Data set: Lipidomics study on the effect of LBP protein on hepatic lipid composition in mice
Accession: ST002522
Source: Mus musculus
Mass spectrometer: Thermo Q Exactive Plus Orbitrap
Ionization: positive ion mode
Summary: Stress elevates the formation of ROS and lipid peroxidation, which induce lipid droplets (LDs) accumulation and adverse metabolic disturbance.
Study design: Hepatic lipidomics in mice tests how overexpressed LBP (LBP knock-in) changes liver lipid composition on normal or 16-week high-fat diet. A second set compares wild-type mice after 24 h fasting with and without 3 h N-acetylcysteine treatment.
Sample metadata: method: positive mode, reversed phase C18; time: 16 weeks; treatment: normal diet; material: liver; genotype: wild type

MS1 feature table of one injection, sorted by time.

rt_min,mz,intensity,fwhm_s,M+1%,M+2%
20.58,828.8148,1.4e5,16,-,-
20.58,617.8516,1.3e5,26,-,-
20.58,490.8724,1.3e5,21,-,-
20.58,553.8577,1.1e5,22,-,-
20.58,515.8958,7.8e4,18,-,-
20.58,498.8291,6.5e4,22,-,-
20.58,648.7995,6.5e4,15,-,-
20.60,895.7185,9.7e5,4,61,-
20.60,879.7457,9.0e5,6,64,-
20.60,702.8680,7.5e5,18,12,-
20.60,890.7832,5.8e5,4,-,-
20.60,855.7457,4.8e5,6,58,-
20.60,845.7043,3.8e5,6,-,-
20.60,907.7768,3.8e5,7,-,-
20.60,481.8753,3.1e5,28,18,-
20.60,877.7303,3.0e5,4,-,-
20.60,916.7910,2.4e5,10,-,-
20.60,906.7657,2.4e5,6,-,-
20.60,431.9197,1.7e5,19,-,-
20.60,760.8266,1.5e5,21,-,-
20.60,392.9958,1.0e5,28,-,-
20.60,458.8330,7.9e4,32,-,-
20.60,694.8376,7.8e4,17,-,-
20.60,310.9146,7.7e4,26,-,-
20.60,500.3978,6.7e4,87,-,-
20.60,379.9186,6.1e4,26,-,-
20.60,762.8247,5.9e4,11,-,-
20.63,634.8802,8.3e5,18,8,-
20.63,838.8435,5.5e5,15,13,-
20.63,608.8810,2.7e5,19,-,-
20.63,974.8192,2.1e5,14,-,-
20.63,540.8931,2.1e5,19,-,-
20.63,364.1231,2.0e5,15,-,-
20.63,922.7383,1.8e5,8,-,-
20.63,640.8373,1.4e5,16,-,-
20.63,685.8393,1.4e5,22,-,-
20.63,786.8300,1.3e5,19,-,-
20.63,1110.7950,1.2e5,12,-,-
20.63,748.8606,1.1e5,16,-,-
20.63,512.8233,1.1e5,22,-,-
20.63,964.7897,1.0e5,14,-,-
20.63,912.7819,9.4e4,11,-,-
20.63,621.8461,9.0e4,19,-,-
20.63,821.8143,8.5e4,18,-,-
20.63,474.9429,8.3e4,22,-,-
20.63,414.8886,8.2e4,17,-,-
20.63,889.8039,7.7e4,11,-,-
20.63,365.1372,6.2e4,33,-,-
20.63,1178.7841,6.1e4,8,-,-
20.65,770.8557,5.5e5,17,12,-
20.65,242.9269,3.2e5,28,-,-
20.65,504.8620,1.4e5,21,-,-
20.65,718.8421,1.4e5,19,-,-
20.65,830.8138,8.7e4,8,-,-
20.65,844.7970,7.2e4,18,-,-
20.65,822.7993,7.1e4,18,-,-
20.67,294.9405,4.5e5,25,-,-
20.67,576.8476,3.1e5,22,-,-
20.67,446.8901,3.0e5,24,-,-
20.67,644.8358,2.8e5,19,-,-
20.67,628.8630,2.6e5,24,-,-
20.67,476.9093,2.0e5,24,30,-
20.67,582.8656,1.7e5,21,-,-
20.67,650.8543,1.5e5,16,-,-
20.67,1042.8072,1.5e5,15,-,-
20.67,832.8263,1.4e5,22,-,-
20.67,680.8731,1.1e5,18,-,-
20.67,589.8567,1.0e5,24,-,-
20.67,984.7755,9.3e4,14,-,-
20.67,670.8504,8.4e4,22,-,-
20.67,776.8101,7.9e4,16,-,-
20.67,738.8372,7.7e4,19,-,-
20.67,432.9207,7.4e4,17,-,-
20.67,472.9049,7.3e4,21,-,-
20.67,702.7970,7.0e4,21,-,-
20.67,958.7764,6.3e4,12,-,-
20.70,408.9214,2.9e5,25,-,-
20.70,514.8780,2.2e5,23,-,-
20.70,696.8509,2.1e5,22,-,-
20.70,544.8969,1.8e5,22,-,-
20.70,780.8112,1.7e5,18,-,-
20.70,764.8386,1.5e5,21,-,-
20.70,572.8500,1.3e5,18,-,-
20.70,848.8033,1.3e5,14,-,-
20.70,612.8852,1.3e5,21,-,-
20.70,618.8346,9.7e4,28,-,-
20.70,708.8240,9.5e4,18,-,-
20.70,754.8103,8.3e4,19,-,-
20.70,414.8703,8.3e4,40,-,-
20.70,968.8027,7.7e4,15,-,-
20.70,806.8242,6.1e4,10,-,-
20.72,712.8236,2.1e5,19,-,-
20.72,378.9023,1.9e5,25,-,-
20.74,634.8139,5.9e4,15,-,-
20.74,770.7913,5.6e4,18,-,-
20.76,440.8718,5.6e5,28,-,-
20.76,508.8598,4.1e5,23,-,-
20.76,560.8747,3.2e5,24,-,-
20.76,368.8847,2.2e5,25,-,-
20.76,300.8969,2.2e5,31,-,-
20.76,436.8734,1.9e5,22,-,-
20.76,482.8591,1.2e5,31,-,-
20.76,534.8752,1.1e5,25,-,-
20.76,686.8225,9.7e4,25,-,-
20.76,602.8629,9.5e4,22,-,-
20.76,446.8291,6.9e4,33,-,-
20.76,430.8418,6.5e4,19,-,-
20.76,514.8176,5.6e4,18,-,-
20.79,304.8961,8.2e5,31,-,-
20.79,424.8991,7.0e5,32,6,-
20.79,356.9112,4.9e5,49,-,-
20.79,492.8870,4.9e5,25,-,-
20.79,272.9459,3.5e5,33,14,13
20.79,232.9093,1.4e5,32,-,-
20.79,550.8462,1.2e5,24,-,-
20.79,554.8563,9.4e4,38,-,-
20.79,622.8455,8.0e4,28,-,-
20.79,638.8188,6.8e4,28,-,-
20.79,456.8455,6.7e4,21,-,-
20.79,317.9043,6.5e4,40,-,-
20.79,774.7942,6.1e4,19,-,-
20.79,706.8066,6.1e4,22,-,-
20.81,372.8838,4.1e5,29,-,-
20.81,340.9335,2.1e5,33,-,-
20.81,320.8703,6.9e4,29,-,-
20.81,294.8676,5.6e4,45,-,-
20.83,570.8304,1.2e5,28,-,-
20.83,442.8723,7.1e4,27,-,-
20.83,236.9083,6.3e4,25,-,-
20.83,680.8071,6.1e4,19,-,-
20.83,582.8047,5.6e4,14,-,-
20.86,378.8407,8.0e4,37,-,-
20.86,430.8566,7.0e4,46,-,-
20.86,612.8202,6.1e4,31,-,-
20.86,538.8802,6.1e4,31,-,-
20.91,876.8065,9.0e5,6,59,-
20.91,881.7619,8.3e5,6,56,-
20.91,897.7355,7.4e5,6,63,-
20.91,852.8068,6.4e5,6,52,-
20.91,895.7201,6.3e5,6,60,-
20.91,874.7910,5.7e5,6,62,-
20.91,879.7466,5.5e5,6,62,-
20.91,857.7621,5.2e5,6,59,-
20.91,880.8374,4.8e5,6,50,-
20.91,873.7364,4.8e5,6,58,19
20.91,902.8215,3.5e5,6,-,-
20.91,904.8362,3.1e5,6,-,-
20.91,824.7751,3.0e5,6,-,-
20.91,885.7933,2.9e5,6,-,-
20.91,850.7909,2.6e5,6,56,-
20.91,855.7454,2.4e5,6,56,-
20.91,901.7689,2.3e5,7,-,-
20.91,845.7052,2.2e5,6,-,-
20.91,907.7781,2.2e5,4,-,-
20.91,829.7307,2.2e5,13,-,-
20.91,871.7199,2.0e5,6,-,-
20.91,869.7044,1.9e5,4,-,-
20.91,923.7504,1.9e5,7,-,-
20.91,872.7756,1.7e5,13,-,-
20.91,893.7038,1.6e5,4,-,-
20.91,921.7357,1.6e5,4,69,-
20.91,905.7628,1.4e5,4,-,-
20.91,544.8319,8.4e4,45,-,-
20.91,346.8815,5.6e4,83,-,-
20.98,434.8550,2.2e5,66,-,-
20.98,362.8675,1.3e5,87,-,-
20.98,502.8430,1.3e5,43,-,-
20.98,470.8925,8.2e4,38,-,-
20.98,310.8526,7.9e4,48,-,-
20.98,450.8273,6.4e4,31,-,-
21.00,402.9046,1.4e5,76,-,-
21.05,876.8067,6.2e5,6,56,-
21.05,881.7626,5.3e5,6,58,-
21.05,879.7473,4.2e5,6,66,-
21.05,897.7359,4.1e5,7,56,-
21.05,874.7913,4.0e5,6,-,-
21.05,852.8070,3.7e5,6,59,-
21.05,902.8221,3.1e5,7,70,-
21.05,895.7204,3.0e5,7,63,-
21.05,904.8375,2.9e5,9,-,-
21.05,857.7625,2.5e5,7,59,-
21.05,880.8379,2.2e5,6,-,-
21.05,824.7761,1.8e5,7,-,-
21.05,850.7913,1.7e5,6,-,-
21.12,476.8439,6.2e4,61,-,-
21.14,294.8800,1.6e5,169,-,-
21.21,758.5751,5.5e5,9,-,-
21.35,760.5898,6.0e5,7,49,-
21.35,758.5748,5.8e5,6,-,-
21.35,782.5747,3.0e5,7,-,-
21.35,904.8373,1.6e5,7,51,-
21.35,881.7623,1.4e5,7,-,-
21.35,877.8110,1.3e5,7,-,-
21.35,902.8220,1.3e5,13,71,-
21.35,848.7762,5.9e4,33,-,-
21.52,758.5748,2.1e5,7,-,-
21.52,760.5898,1.5e5,7,-,-
21.61,424.8390,6.1e4,157,-,-
21.68,760.5892,4.7e5,4,43,-
21.68,786.6056,2.7e5,4,-,-
21.71,874.7904,1.6e5,6,-,-
21.71,880.8373,1.2e5,6,-,-
21.71,880.7513,7.0e4,34,-,-
21.84,758.5745,7.6e5,6,45,-
21.84,782.5746,4.6e5,7,50,-
21.84,760.5889,3.7e5,7,40,-
21.84,806.5747,3.2e5,7,-,-
21.84,784.5892,2.2e5,7,-,-
21.84,786.6053,1.9e5,7,-,-
21.91,548.8407,7.3e4,159,-,-
21.91,453.8922,6.9e4,145,-,-
21.91,496.8261,6.4e4,142,-,-
21.99,454.8538,5.7e4,82,-,-
22.19,379.0156,1.7e5,13,-,-
22.36,904.8364,6.8e4,15,-,-
22.38,758.5739,3.0e5,7,47,-
22.38,760.5889,2.0e5,7,-,-
22.38,782.5742,1.7e5,7,-,-
22.45,513.8452,1.8e5,6,-,-
22.45,573.9034,1.5e5,6,-,-
22.45,554.8748,1.3e5,4,-,-
22.45,494.8141,1.1e5,6,-,-
22.48,379.0157,3.0e5,7,-,-
22.48,256.0883,8.4e4,6,-,-
22.48,393.0677,7.1e4,10,-,-
22.48,362.9932,6.4e4,10,-,-
22.48,359.9484,6.3e4,10,-,-
22.48,317.9371,5.7e4,21,-,-
22.52,758.5743,2.5e5,8,-,-
22.57,522.8418,5.6e4,67,-,-
22.66,880.8372,5.7e4,17,-,-
22.83,758.5741,2.8e5,4,52,-
22.83,760.5881,1.5e5,4,-,-
23.38,261.0673,6.9e4,15,-,-
23.59,758.5734,1.0e6,6,45,-
23.59,760.5885,6.7e5,6,46,-
23.59,782.5736,6.1e5,6,48,-
23.59,496.3425,6.0e5,4,-,-
23.59,806.5738,3.5e5,6,-,-
23.59,786.6045,3.2e5,6,-,-
23.59,784.5878,3.0e5,6,-,-
23.59,810.6046,2.5e5,4,-,-
23.59,379.0154,2.4e5,11,-,-
23.59,808.5873,1.7e5,4,-,-
23.59,897.7340,1.6e5,6,-,-
23.59,554.8728,1.3e5,7,-,-
23.59,393.0673,6.6e4,8,-,-
23.61,359.9483,1.2e5,6,-,-
23.75,897.7352,9.2e5,7,-,-
23.75,379.0157,9.1e5,6,-,-
23.75,902.8220,7.6e5,6,68,-
23.75,848.7759,7.2e5,8,-,-
23.75,513.8460,6.9e5,6,-,-
23.75,554.8731,6.2e5,8,-,-
23.75,573.9036,6.0e5,7,-,-
23.75,852.8063,5.8e5,6,55,-
23.75,850.7897,5.6e5,6,-,-
23.75,900.8063,5.4e5,8,-,-
23.75,881.7615,4.5e5,6,54,-
23.75,494.8145,4.4e5,7,-,-
23.75,482.4082,4.2e5,6,-,-
23.75,415.2136,3.9e5,7,-,-
23.75,360.9923,3.9e5,6,-,-
23.75,879.7478,3.8e5,7,56,-
23.75,526.4341,3.7e5,6,-,-
23.75,570.4606,3.3e5,6,-,-
23.75,824.7750,3.2e5,6,57,-
23.75,223.9897,3.1e5,6,-,-
23.75,296.2600,2.7e5,7,-,-
23.75,228.2700,2.7e5,7,-,-
23.75,880.8371,2.7e5,7,-,-
23.75,490.8198,2.6e5,7,-,-
23.75,614.4883,2.5e5,12,-,-
23.75,556.4447,2.5e5,6,-,-
23.75,243.0207,2.5e5,6,-,-
23.75,512.4189,2.5e5,6,-,-
23.75,468.3924,2.2e5,7,-,-
23.75,256.0883,2.2e5,8,-,-
23.75,292.2286,2.2e5,6,-,-
23.75,438.3814,2.1e5,6,-,-
23.75,242.0363,2.1e5,10,-,-
23.75,550.8787,2.1e5,10,-,-
23.75,626.5398,2.1e5,7,-,-
23.75,280.2650,2.1e5,7,-,-
23.75,388.2562,2.0e5,8,-,-
23.75,261.0674,2.0e5,8,-,-
23.75,540.4501,1.9e5,10,-,-
23.75,432.2829,1.9e5,7,-,-
23.75,344.2298,1.6e5,6,-,-
23.75,476.3091,1.6e5,11,-,-
23.75,584.4774,1.5e5,11,-,-
23.75,460.2729,1.5e5,11,-,-
23.75,302.3069,1.4e5,8,-,-
23.75,452.3972,1.4e5,7,-,-
23.75,664.4622,1.3e5,8,-,-
23.75,353.9481,1.3e5,12,-,-
23.75,654.5717,9.2e4,10,-,-
23.75,306.2079,8.5e4,10,-,-
